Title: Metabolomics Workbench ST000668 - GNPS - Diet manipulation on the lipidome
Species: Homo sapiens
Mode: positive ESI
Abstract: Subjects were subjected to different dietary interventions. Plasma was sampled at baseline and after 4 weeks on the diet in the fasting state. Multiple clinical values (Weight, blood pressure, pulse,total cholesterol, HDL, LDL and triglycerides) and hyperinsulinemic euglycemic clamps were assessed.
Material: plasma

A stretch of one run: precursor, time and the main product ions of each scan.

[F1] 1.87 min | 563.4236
544.338|999; 485.263|656; 563.429|484; 560.311|375; 339.251|119; 501.235|79; 522.356|66; 532.340|52; 339.289|37; 534.297|31

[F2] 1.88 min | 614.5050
415.254|999; 544.337|485; 563.427|384; 572.371|307; 133.086|303; 485.263|259; 560.310|209; 177.111|160; 597.456|97; 339.249|91; 89.060|81; 572.466|79; 184.073|54; 371.227|45; 221.137|41; 327.201|38; 522.354|37; 501.238|34

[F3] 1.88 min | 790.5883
658.510|999; 614.483|223; 459.280|207; 790.588|170; 415.252|60; 133.085|46; 177.111|40; 641.484|23

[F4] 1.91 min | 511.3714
184.073|999; 185.076|247; 400.341|132; 493.347|114; 236.152|45; 125.000|39; 332.150|30; 235.148|30; 466.222|30

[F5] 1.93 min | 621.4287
511.357|999; 184.073|220; 493.348|61; 185.076|57; 341.185|26

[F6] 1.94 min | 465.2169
151.096|999; 319.281|400; 229.002|372; 336.333|358; 325.212|356; 235.147|303; 331.146|278; 183.040|245; 435.167|206; 147.021|194; 165.032|167; 336.310|153; 119.085|132; 213.044|116; 325.279|115; 237.173|115; 220.127|110; 131.084|103

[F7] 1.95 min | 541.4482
480.345|999; 480.309|155; 339.288|120; 336.320|73; 184.074|67; 403.353|58; 466.387|51; 240.102|50; 319.290|41; 431.349|40; 462.297|39; 413.341|39; 435.188|35; 235.148|34; 229.000|32; 325.216|31; 181.025|31; 449.360|30

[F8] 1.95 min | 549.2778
480.346|999; 339.291|92; 59.063|74; 184.073|67; 541.385|66; 403.357|63; 532.273|61; 119.085|51; 413.346|49; 435.172|46; 336.323|45; 319.292|43; 449.370|41; 466.388|33; 235.147|25; 325.211|24; 331.149|22; 120.088|21

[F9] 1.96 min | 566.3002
480.345|999; 549.301|521; 549.373|351; 465.183|267; 532.276|165; 480.307|106; 339.289|105; 184.072|75; 259.014|68; 541.387|67; 403.356|67; 462.301|53; 521.238|53; 435.176|46; 449.364|45; 213.051|39; 503.417|37; 235.149|36

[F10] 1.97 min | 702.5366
570.459|999; 702.537|638; 371.228|320; 503.306|90; 133.085|74; 177.112|60; 553.434|45

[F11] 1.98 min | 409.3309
376.318|999; 409.329|374; 165.087|106; 149.021|101; 57.072|64; 151.090|37; 215.143|33; 119.085|33; 177.087|30; 177.127|30; 163.074|29; 151.073|28; 71.085|21

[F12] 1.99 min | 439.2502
376.318|999; 337.202|788; 409.331|594; 319.192|367; 439.247|310; 379.213|245; 379.253|135; 409.355|123; 240.149|97; 149.095|90; 151.073|88; 133.085|87; 177.095|87; 157.100|79; 165.090|77; 239.147|71; 307.231|66; 149.022|64

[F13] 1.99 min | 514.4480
337.204|999; 376.320|840; 379.250|574; 319.193|302; 514.444|278; 439.252|258; 409.326|246; 439.299|216; 439.377|170; 379.212|155; 457.155|150; 171.137|125; 239.148|123; 240.155|105; 409.347|104; 189.148|90; 458.161|87; 377.246|73

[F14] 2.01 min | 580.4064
575.411|999; 526.430|888; 522.354|260; 327.200|226; 184.072|82; 580.402|46; 509.403|41; 283.173|22

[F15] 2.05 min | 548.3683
531.274|999; 532.338|845; 548.367|578; 473.264|482; 119.085|329; 184.072|109; 489.237|106; 263.127|97; 397.201|96; 133.064|75; 411.180|49; 327.289|44; 530.359|37; 307.116|34; 104.107|32

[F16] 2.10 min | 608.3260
589.326|999; 576.328|188; 608.322|156; 531.273|127

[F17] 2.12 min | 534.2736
511.360|999; 433.155|640; 534.276|309; 184.073|189; 377.092|121; 493.349|96; 511.198|92; 489.217|66; 455.135|48; 185.077|46; 321.030|38; 510.356|29; 244.998|26; 478.211|25; 335.178|23

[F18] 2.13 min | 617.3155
553.255|999; 569.232|414; 510.356|160; 511.359|100; 569.421|83; 533.282|56; 512.202|54; 456.144|48; 568.397|37; 184.073|34; 532.339|32; 534.271|30; 433.163|27; 568.258|22; 129.104|22; 550.312|21

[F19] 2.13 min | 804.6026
553.257|999; 804.608|980; 617.476|402; 569.230|346; 510.358|142; 591.355|81; 511.356|78; 133.086|73; 569.418|69; 512.199|68; 533.286|54; 456.132|42; 511.197|30; 617.171|30; 532.341|25; 184.071|24; 177.111|23; 534.272|23

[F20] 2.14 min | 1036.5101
531.275|999; 548.302|508; 804.605|304; 1036.511|269; 553.257|170; 617.473|98; 569.230|81; 397.201|48; 119.085|40; 591.359|39; 510.356|28; 804.544|23; 411.182|22

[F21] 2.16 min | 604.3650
239.148|999; 438.378|873; 421.351|462; 604.358|100; 177.110|59; 133.085|48; 195.122|36; 151.094|21

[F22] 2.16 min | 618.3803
618.378|999; 88.113|359; 438.379|260; 239.148|149; 421.352|143; 604.362|83; 531.278|13; 119.085|9; 616.406|9; 438.298|8; 195.122|7

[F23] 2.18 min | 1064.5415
510.354|999; 576.330|508; 1040.621|193; 531.273|118; 672.526|94; 1064.547|53; 618.378|49; 533.338|40; 532.336|38; 553.253|36; 492.341|26; 534.343|20

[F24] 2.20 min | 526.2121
510.354|999; 184.073|252; 509.185|128; 492.344|100; 327.200|93; 133.085|35; 509.402|26; 453.122|22

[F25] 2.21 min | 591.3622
531.273|999; 263.127|139; 119.085|134; 548.301|122; 397.200|91; 59.062|64; 133.064|55; 411.180|54; 548.362|24; 307.116|23; 339.251|21

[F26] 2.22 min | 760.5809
760.577|999; 531.274|467; 591.332|419; 591.456|308; 547.330|136; 548.301|67; 133.085|60; 177.110|36; 397.198|33; 263.127|33; 339.250|30; 411.179|26; 531.167|17; 548.364|13; 743.541|10; 221.136|10

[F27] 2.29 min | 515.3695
511.358|999; 377.092|686; 489.217|663; 433.156|464; 511.199|458; 321.030|328; 184.074|241; 455.134|214; 355.280|181; 506.244|161; 506.366|88; 493.349|87; 437.142|80; 515.370|78; 510.356|61; 185.075|60; 381.087|47; 350.331|47

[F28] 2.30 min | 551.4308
546.354|999; 524.370|653; 487.280|282; 184.075|164; 341.305|144; 146.981|68; 119.086|52; 534.286|39; 511.356|37; 517.387|25; 506.362|24; 546.415|23; 120.088|22; 551.427|22

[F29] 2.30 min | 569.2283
553.255|999; 546.354|345; 524.371|256; 487.280|118; 569.232|101; 534.287|35; 341.302|34; 512.193|22; 506.362|21

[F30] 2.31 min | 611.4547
553.255|999; 546.352|413; 524.371|280; 569.227|170; 487.279|83; 595.438|78; 569.411|73; 551.431|57; 331.217|51; 595.491|48; 559.463|46; 577.481|43; 534.292|43; 391.354|42; 341.305|41; 551.456|39; 313.207|38; 576.469|29

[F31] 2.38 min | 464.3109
149.023|999; 167.033|148; 391.282|147; 464.310|144; 391.354|132; 209.081|130; 191.070|128; 334.330|67; 391.165|59; 279.160|42; 310.312|38; 404.213|33; 299.255|30; 171.137|27; 292.299|26; 334.214|23; 391.210|21; 334.238|20

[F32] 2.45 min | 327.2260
327.227|999; 300.288|423; 321.222|67; 171.089|49; 137.097|44; 321.206|34

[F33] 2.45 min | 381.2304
339.222|999; 327.228|557; 357.228|316; 321.218|222; 300.287|191; 153.071|136; 169.059|125; 327.078|112; 174.990|91; 168.062|89; 152.060|85; 381.226|65; 137.022|64; 133.076|63; 187.010|56; 166.160|53; 160.119|35; 147.111|33

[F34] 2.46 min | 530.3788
184.074|999; 524.372|787; 506.362|197; 530.382|166; 341.306|72; 125.000|68; 471.306|48; 258.110|23; 447.290|22

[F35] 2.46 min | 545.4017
524.371|999; 545.403|703; 184.073|441; 530.381|416; 506.362|242; 471.308|204; 341.307|108; 427.282|25; 447.286|22; 487.281|21

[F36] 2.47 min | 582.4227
524.372|999; 546.354|743; 487.280|571; 562.327|319; 184.073|99; 582.424|86; 503.254|66; 341.306|44; 506.362|41; 562.376|23

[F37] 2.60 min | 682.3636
682.363|999; 659.287|339; 637.306|175; 581.242|85; 525.180|18

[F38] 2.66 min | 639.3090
639.314|999; 219.175|726; 583.252|445; 583.389|250; 527.186|94; 582.249|88; 622.315|53; 526.184|51; 394.088|22; 338.029|18; 337.022|16; 471.127|16; 395.089|15

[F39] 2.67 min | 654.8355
638.309|999; 637.305|974; 581.243|596; 582.248|435; 525.182|163; 526.186|88; 337.025|54; 639.315|54; 393.087|53; 469.118|28; 583.249|23

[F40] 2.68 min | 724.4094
724.411|999; 675.263|341; 88.113|240; 638.310|116; 582.248|116; 581.244|105; 637.308|71; 525.182|33; 526.184|26; 393.087|11; 722.096|7; 469.117|7

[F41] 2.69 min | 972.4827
637.306|999; 654.334|329; 638.313|148; 581.245|103; 972.486|90; 724.412|54; 738.424|41; 655.337|39

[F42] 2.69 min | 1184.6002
531.276|999; 637.307|700; 1184.604|427; 581.244|129; 638.311|105; 548.301|98; 654.333|94; 972.485|58; 397.202|37; 972.990|24

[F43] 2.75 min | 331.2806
313.274|999; 149.022|651; 239.239|388; 57.073|343; 331.285|257; 95.084|214; 271.281|181; 137.137|147; 206.087|124; 150.022|96; 314.140|83; 257.246|75; 92.058|75; 71.087|66; 156.089|59; 121.030|52; 220.127|47; 81.071|42

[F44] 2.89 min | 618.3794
618.378|999; 88.113|351; 531.273|48; 119.084|13; 397.204|12; 337.233|12; 338.238|10; 616.409|10; 263.126|7

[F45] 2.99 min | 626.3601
626.361|999; 299.257|997; 317.267|919; 538.386|814; 281.247|703; 510.390|698; 579.500|553; 597.512|444; 263.236|411; 614.536|247; 88.112|226; 245.224|209; 610.427|176; 561.485|167; 417.373|116; 609.396|107; 433.364|76; 575.461|54

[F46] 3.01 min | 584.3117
539.386|999; 539.257|973; 584.313|619; 159.080|521; 184.073|236; 483.194|133; 175.016|118; 231.077|114; 253.123|75; 521.374|55; 131.085|47; 185.079|47; 291.135|46; 567.461|44; 539.150|40; 371.224|38; 231.051|34; 389.146|30

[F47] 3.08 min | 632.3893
531.274|999; 589.329|788; 618.380|396; 576.334|317; 618.478|253; 553.253|168; 397.198|89; 411.177|62; 263.126|61; 618.335|58; 589.453|38; 573.323|32; 102.128|27; 307.116|23; 531.231|22; 569.218|22; 161.132|20; 569.239|20

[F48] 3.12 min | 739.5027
554.258|999; 739.498|426; 367.281|309; 371.100|276; 355.070|147; 473.361|72; 299.062|68; 223.062|66; 554.172|55; 285.009|36; 554.462|35; 420.185|35; 373.081|33; 553.253|28; 219.176|27; 554.386|22; 519.139|22

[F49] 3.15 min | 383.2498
341.235|999; 329.242|654; 359.246|557; 327.288|201; 345.296|91; 323.221|88; 253.252|52; 328.089|45; 345.216|42; 377.259|38; 283.144|33; 364.254|32; 381.266|23; 328.185|21; 327.318|20

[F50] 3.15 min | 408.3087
341.236|999; 149.021|696; 383.329|687; 359.244|602; 329.242|523; 383.280|479; 401.294|277; 383.255|258; 250.177|205; 408.310|183; 391.283|176; 327.290|143; 167.034|110; 236.159|91; 406.290|74; 362.306|63; 266.171|61; 323.225|54

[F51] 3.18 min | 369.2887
327.288|999; 345.299|482; 351.307|421; 369.288|237; 253.251|192; 362.327|72; 271.262|56; 235.243|24

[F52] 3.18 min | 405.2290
327.288|999; 345.299|471; 369.288|441; 351.307|368; 253.250|122; 271.265|75; 235.238|38; 362.325|36; 331.327|32; 405.227|32; 313.305|25

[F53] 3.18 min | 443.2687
327.289|999; 345.300|639; 351.307|536; 369.286|451; 341.236|396; 359.247|295; 253.250|154; 383.260|140; 313.310|104; 323.225|103; 443.262|102; 271.260|66; 362.328|64; 401.264|63; 327.214|61; 405.228|60; 405.364|57; 327.091|55

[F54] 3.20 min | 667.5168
599.464|999; 667.516|485; 219.174|329; 597.398|265; 607.494|219; 341.236|205; 220.177|128; 359.247|117; 599.404|113; 327.220|70; 345.233|61; 221.179|60; 597.451|43; 559.473|37; 369.290|29; 383.250|26; 443.339|25; 546.493|24

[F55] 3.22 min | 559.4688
149.023|999; 413.266|394; 167.033|227; 391.288|172; 209.079|109; 191.072|100; 301.138|77; 279.157|70; 413.302|30; 413.343|30; 189.015|27; 559.468|23; 541.510|23

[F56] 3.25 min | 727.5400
667.519|999; 619.491|832; 638.427|392; 443.267|225; 618.334|196; 607.496|160; 602.356|152; 619.334|140; 341.236|102; 327.221|80; 345.232|68; 383.251|66; 339.252|64; 727.542|60; 359.248|50; 618.480|40; 597.510|24; 401.258|21

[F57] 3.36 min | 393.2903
356.293|999; 149.023|460; 334.312|415; 150.027|395; 151.027|188; 317.286|167; 393.290|103; 168.035|102; 59.061|85; 334.281|76; 167.033|73; 173.130|73; 228.194|63; 253.143|57; 175.148|54; 348.332|45; 135.117|40; 281.166|40

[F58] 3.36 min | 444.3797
59.062|999; 356.293|580; 393.292|322; 149.023|302; 444.380|294; 334.310|227; 150.026|201; 342.241|196; 317.290|163; 151.028|148; 360.248|126; 393.232|113; 228.194|69; 211.093|65; 348.324|64; 193.157|64; 352.309|61; 359.249|55

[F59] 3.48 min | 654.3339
637.325|999; 654.334|213; 552.403|142; 436.339|141; 425.322|132; 391.284|126; 284.293|112; 149.023|58; 184.072|46; 353.186|41; 581.279|40; 449.335|34; 284.239|25; 393.083|20

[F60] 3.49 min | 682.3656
637.321|999; 682.363|317; 659.295|161; 654.336|135; 581.273|91; 552.400|86; 425.324|57; 436.341|54; 284.293|42; 391.284|36; 353.187|33; 654.375|23

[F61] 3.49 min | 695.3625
637.317|999; 682.364|500; 695.361|352; 654.337|94; 659.291|89; 59.062|66; 581.278|63; 552.402|58; 353.186|48; 659.319|46; 425.324|34; 436.337|31; 391.282|30; 581.243|29; 654.371|20; 393.080|20

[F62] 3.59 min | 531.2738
119.086|999; 531.276|786; 391.283|486; 492.401|448; 133.065|293; 393.293|246; 475.293|215; 149.023|183; 363.168|181; 279.159|136; 307.116|121; 209.081|113; 492.315|112; 419.234|111; 150.026|78; 348.325|75; 263.125|74; 397.205|70

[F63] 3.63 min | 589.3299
381.297|999; 531.271|341; 576.332|207; 310.310|167; 589.323|139; 59.062|115; 397.202|55; 576.479|48; 275.273|38; 576.413|33; 133.063|31; 380.091|30; 342.096|25; 559.467|24; 411.178|21; 293.282|21

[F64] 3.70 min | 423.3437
423.343|999; 383.326|499; 383.298|108; 383.275|17; 59.062|15; 365.312|13; 383.216|10

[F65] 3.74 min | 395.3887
341.304|999; 359.315|542; 298.310|323; 267.267|198; 365.323|124; 285.278|82; 376.341|74; 249.259|33; 341.093|27

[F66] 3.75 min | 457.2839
341.304|999; 359.316|504; 298.310|237; 365.325|142; 457.285|103; 267.266|94; 376.340|73; 341.235|54; 359.254|47; 395.280|47; 401.224|44; 249.260|44; 285.278|42; 395.390|33; 335.220|22; 173.043|20

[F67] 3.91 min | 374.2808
358.308|999; 336.327|402; 319.299|197; 310.310|145; 301.290|65; 341.095|49; 358.371|34; 357.179|24

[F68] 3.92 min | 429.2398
358.307|999; 381.297|588; 336.324|433; 319.300|185; 381.382|157; 310.310|122; 429.242|102; 374.305|60; 301.289|55; 341.080|53; 374.278|48; 358.372|41; 341.091|34; 381.227|21; 358.211|20

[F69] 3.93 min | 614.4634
358.308|999; 381.297|776; 614.461|496; 177.090|421; 336.325|343; 429.241|313; 381.384|235; 310.309|194; 319.302|122; 341.091|72; 429.318|64; 429.284|58; 301.286|49; 133.066|45; 374.281|42; 579.380|27; 358.372|27; 429.373|23

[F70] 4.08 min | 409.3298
149.022|999; 312.326|616; 150.026|483; 392.288|297; 409.327|151; 167.033|122; 280.160|61; 168.035|54; 209.081|44; 57.073|43; 191.070|33; 279.158|31; 71.087|27; 312.361|25; 121.027|24

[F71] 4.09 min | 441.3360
430.387|999; 297.279|233; 312.325|211; 441.333|165; 392.287|159; 174.148|124; 409.326|91; 430.241|79; 149.022|63; 209.079|35; 191.070|28; 412.378|28; 156.136|27; 430.320|21

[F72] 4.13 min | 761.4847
219.174|999; 761.484|902; 326.341|462; 744.455|75; 179.106|52; 256.263|49; 184.073|31; 743.539|29

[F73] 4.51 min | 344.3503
344.351|999; 340.350|435; 321.318|106; 327.081|99; 303.303|75; 323.321|37; 143.125|29; 327.106|22; 321.216|22; 185.173|17; 53.038|15; 141.119|15; 136.119|14; 250.997|13

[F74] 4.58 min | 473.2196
417.158|999; 473.218|443; 436.340|225; 338.341|194; 391.283|164; 436.310|146; 394.298|129; 165.030|124; 147.019|94; 361.096|92; 149.023|85; 147.116|62; 229.001|45; 305.032|42; 413.264|39; 418.160|32; 321.314|27; 454.356|25
